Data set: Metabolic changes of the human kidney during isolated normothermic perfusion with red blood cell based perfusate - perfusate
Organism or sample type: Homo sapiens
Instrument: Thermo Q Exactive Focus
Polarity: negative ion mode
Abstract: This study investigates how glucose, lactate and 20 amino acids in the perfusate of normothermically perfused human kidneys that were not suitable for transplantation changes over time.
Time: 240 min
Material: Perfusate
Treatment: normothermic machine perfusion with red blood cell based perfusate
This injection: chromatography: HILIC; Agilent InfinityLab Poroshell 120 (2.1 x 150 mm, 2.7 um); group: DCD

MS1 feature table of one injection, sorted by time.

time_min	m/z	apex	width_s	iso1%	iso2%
18.86	372.867	4.4e4	42	-	-
18.86	119.070	4.2e4	2	-	-
18.87	122.024	3.2e4	5	-	-
18.88	193.911	3.5e4	55	-	-
18.89	167.983	2.1e5	358	-	-
18.89	197.903	4.4e4	57	-	-
18.89	350.861	3.9e4	53	-	-
18.90	228.004	1.0e5	291	-	-
18.90	309.174	3.0e4	53	-	-
18.91	174.894	6.6e4	10	-	-
18.91	135.045	4.3e4	441	-	-
18.91	79.956	3.1e4	10	-	-
18.92	96.960	9.9e4	57	-	-
18.92	167.987	4.8e4	299	-	-
18.92	188.059	4.2e4	178	-	-
18.93	168.980	1.5e5	384	-	-
18.93	254.938	4.6e4	42	-	-
18.94	76.970	8.8e4	3	-	-
18.95	329.030	2.8e4	44	-	-
18.96	313.900	4.8e4	42	-	-
18.96	221.066	2.9e4	6	-	-
18.96	297.152	3.0e4	48	-	-
18.97	294.993	8.4e4	54	-	-
18.97	254.930	6.9e4	45	-	-
18.97	344.997	4.4e4	44	-	-
18.97	428.910	3.8e4	46	-	-
18.98	76.970	9.6e4	2	-	-
18.98	314.897	3.8e4	41	-	-
18.99	175.018	5.0e4	4	-	-
18.99	122.024	3.4e4	10	-	-
19.01	76.970	8.1e4	2	-	-
19.02	424.077	4.2e4	102	-	-
19.03	139.007	4.7e4	60	-	-
19.04	76.970	9.0e4	1	-	-
19.04	125.900	4.1e4	10	-	-
19.05	119.000	5.1e4	4	-	-
19.05	174.894	4.9e4	10	-	-
19.05	388.893	4.4e4	51	-	-
19.05	356.907	4.2e4	49	-	-
19.05	79.956	2.9e4	1	-	-
19.07	76.970	9.3e4	3	-	-
19.07	175.020	3.9e4	8	-	-
19.08	119.000	4.7e4	2	-	-
19.09	190.035	4.1e4	59	-	-
19.11	125.900	4.3e4	4	-	-
19.12	184.994	1.2e5	356	-	-
19.12	76.970	9.9e4	2	-	-
19.12	265.147	8.2e4	73	-	-
19.12	111.000	5.9e4	367	-	-
19.13	285.919	6.3e4	65	-	-
19.13	270.925	3.0e4	36	-	-
19.14	76.970	1.0e5	2	-	-
19.14	110.975	4.1e4	48	-	-
19.16	79.956	2.9e4	7	-	-
19.16	213.963	5.2e4	69	-	-
19.16	125.900	4.2e4	6	-	-
19.17	122.025	3.0e4	36	-	-
19.19	196.910	9.6e4	75	-	-
19.19	270.062	5.0e4	45	-	-
19.19	119.069	4.9e4	9	-	-
19.19	147.946	4.6e4	154	-	-
19.19	163.024	3.4e4	75	-	-
19.20	332.916	3.0e4	36	-	-
19.20	437.059	2.9e4	80	-	-
19.21	76.970	1.1e5	9	-	-
19.22	78.959	4.3e4	14	-	-
19.24	79.956	2.8e4	5	-	-
19.24	112.955	4.3e4	81	-	-
19.25	236.929	9.3e4	51	-	-
19.26	125.900	4.8e4	7	-	-
19.27	96.977	1.3e5	48	-	-
19.27	175.020	2.8e4	4	-	-
19.27	316.044	1.2e5	58	-	-
19.28	270.888	3.6e4	63	-	-
19.30	125.900	4.1e4	6	-	-
19.30	78.958	3.5e4	7	-	-
19.31	289.076	2.5e5	53	-	-
19.31	216.853	7.6e4	56	-	-
19.31	119.070	4.7e4	5	-	-
19.31	79.956	3.4e4	7	-	-
19.32	96.977	1.4e5	10	-	-
19.32	273.883	1.4e5	76	-	-
19.33	76.970	1.0e5	3	-	-
19.33	78.959	2.9e4	5	-	-
19.36	119.000	4.4e4	2	-	-
19.36	158.952	9.6e4	46	-	-
19.36	119.071	3.4e4	5	-	-
19.37	290.077	4.0e4	42	-	-
19.42	76.970	1.1e5	4	-	-
19.42	125.900	4.0e4	6	-	-
19.42	78.959	3.0e4	7	-	-
19.43	168.050	1.7e5	302	-	-
19.43	174.899	5.3e4	70	-	-
19.44	171.139	1.1e5	648	12	-
19.45	123.902	1.2e5	491	-	-
19.45	79.956	2.8e4	2	-	-
19.46	174.040	3.0e4	53	-	-
19.46	76.970	1.1e5	7	-	-
19.48	125.900	3.9e4	3	-	-
19.49	125.900	4.2e4	7	-	-
19.53	147.049	2.8e4	67	-	-
19.53	79.956	3.0e4	8	-	-
19.55	123.022	7.6e4	150	-	-
19.55	119.000	4.5e4	9	-	-
19.57	76.970	1.1e5	2	-	-
19.57	122.033	3.0e4	65	-	-
19.61	76.970	1.1e5	5	-	-
19.62	159.077	2.7e4	47	-	-
19.62	232.979	1.5e5	141	-	-
19.63	288.082	1.1e5	98	-	-
19.63	132.030	3.6e4	53	-	-
19.65	368.081	1.3e5	152	-	-
19.66	272.063	1.1e5	98	-	-
19.66	186.077	1.0e5	125	-	-
19.67	76.970	1.1e5	4	-	-
19.67	79.956	3.0e4	7	-	-
19.68	96.977	1.3e5	15	-	-
19.73	76.970	1.2e5	2	-	-
19.74	125.900	4.0e4	6	-	-
19.75	119.070	4.2e4	19	-	-
19.78	96.977	1.4e5	8	-	-
19.78	615.174	7.6e4	110	-	-
19.79	76.970	1.2e5	5	-	-
19.79	348.934	4.4e4	71	-	-
19.80	187.072	3.2e4	92	-	-
19.80	168.988	2.8e4	94	-	-
19.80	119.001	4.2e4	11	-	-
19.81	119.070	3.9e4	5	-	-
19.84	118.999	4.2e4	6	-	-
19.84	125.900	4.2e4	5	-	-
19.84	79.956	2.9e4	4	-	-
19.86	125.900	3.8e4	7	-	-
19.87	167.057	1.9e5	279	-	-
19.87	76.970	1.2e5	3	-	-
19.87	248.989	4.4e4	58	23	-
19.88	96.977	1.4e5	5	-	-
19.88	229.119	6.8e4	91	-	-
19.88	436.059	9.5e4	170	-	-
19.88	79.956	3.4e4	2	-	-
19.89	160.061	3.1e4	225	-	-
19.91	157.976	5.7e4	216	-	-
19.93	76.970	1.3e5	5	-	-
19.93	125.900	4.1e4	15	-	-
19.95	79.956	2.8e4	4	-	-
19.95	119.000	3.9e4	5	-	-
19.99	119.070	3.7e4	6	-	-
19.99	151.026	1.2e5	208	-	-
19.99	76.970	1.2e5	4	-	-
20.02	119.000	3.7e4	5	-	-
20.02	79.956	3.0e4	4	-	-
20.04	119.001	3.5e4	4	-	-
20.05	140.986	6.1e4	7	-	-
20.06	96.977	1.4e5	8	-	-
20.07	244.961	7.7e4	199	-	-
20.07	292.115	4.1e4	64	-	-
20.08	249.986	4.0e4	74	-	-
20.08	76.970	1.2e5	4	-	-
20.12	96.977	1.5e5	5	-	-
20.14	222.968	3.0e4	89	-	-
20.16	76.970	1.2e5	5	-	-
20.17	154.947	1.3e5	188	-	-
20.17	125.900	4.1e4	25	-	-
20.18	119.069	3.7e4	18	-	-
20.18	209.934	3.3e4	111	-	-
20.18	555.154	2.3e5	164	-	-
20.18	140.986	5.5e4	8	-	-
20.19	96.985	4.0e4	266	-	-
20.22	96.977	1.5e5	6	-	-
20.22	220.971	7.7e4	96	-	-
20.22	153.992	4.3e4	176	-	-
20.23	76.970	1.4e5	5	-	-
20.25	364.055	8.7e4	225	16	-
20.25	140.986	5.4e4	4	-	-
20.28	119.070	3.1e4	4	-	-
20.30	76.970	1.3e5	5	-	-
20.30	118.999	3.6e4	16	-	-
20.31	140.986	5.7e4	6	-	-
20.32	304.078	5.3e4	109	-	-
20.34	79.956	3.2e4	14	-	-
20.35	96.977	1.5e5	5	-	-
20.35	237.950	1.4e5	102	-	-
20.36	236.953	1.1e5	119	-	-
20.38	76.970	1.4e5	11	-	-
20.39	96.977	1.5e5	10	-	-
20.41	140.986	5.3e4	13	-	-
20.43	556.155	6.6e4	142	-	-
20.43	313.931	6.0e4	107	-	-
20.44	173.957	1.1e5	181	-	-
20.45	557.150	4.1e4	113	-	-
20.46	119.000	3.6e4	10	-	-
20.53	125.900	3.0e4	8	-	-
20.55	214.022	3.9e4	109	-	-
20.59	119.070	3.5e4	13	-	-
20.62	76.970	1.4e5	6	-	-
20.62	125.900	3.5e4	10	-	-
20.62	119.000	3.4e4	4	-	-
20.63	210.931	1.1e5	135	-	-
20.64	95.980	2.5e5	305	-	-
20.64	79.956	2.8e4	9	-	-
20.69	96.977	1.5e5	10	-	-
